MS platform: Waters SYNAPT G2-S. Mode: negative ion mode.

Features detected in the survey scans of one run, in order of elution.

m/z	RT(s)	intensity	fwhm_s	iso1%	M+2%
541.247	233	1.4e3	5	50	-
459.219	233	1.4e3	33	-	-
343.082	233	1.3e3	11	-	-
403.219	233	1.2e3	9	-	-
223.109	233	1.2e3	17	-	-
411.069	233	9.5e2	7	-	-
542.329	234	4.5e3	7	27	-
785.414	234	3.4e3	7	39	-
350.134	234	1.2e3	5	-	-
604.274	234	9.1e2	8	-	-
415.230	235	7.5e3	6	17	7
252.088	235	4.5e3	4	-	-
446.225	235	3.4e3	7	23	-
288.052	235	1.3e3	4	-	-
385.214	235	1.0e3	6	-	-
797.376	236	1.1e3	4	-	-
442.302	236	8.9e2	5	-	-
587.272	237	1.5e3	7	-	-
799.429	237	1.4e3	6	-	-
273.007	237	1.1e3	4	-	-
251.103	237	1.0e3	5	-	-
339.867	237	8.7e2	46	-	-
239.997	238	3.4e3	5	-	-
160.040	238	3.0e3	13	-	-
583.273	238	1.9e3	7	35	-
373.207	238	1.1e3	10	-	-
813.444	239	3.2e3	6	48	-
516.229	239	3.2e3	5	-	-
307.085	239	2.0e3	9	-	-
584.270	239	9.6e2	12	-	-
490.250	240	2.0e3	6	-	-
330.202	240	1.6e3	9	-	-
158.082	240	1.6e3	15	-	-
429.209	240	1.6e3	6	-	-
458.260	240	1.5e3	9	-	-
486.221	241	7.3e3	3	-	-
245.012	241	3.7e3	7	-	-
335.135	241	3.2e3	6	19	-
138.056	241	1.5e3	4	-	-
357.117	241	1.2e3	3	-	-
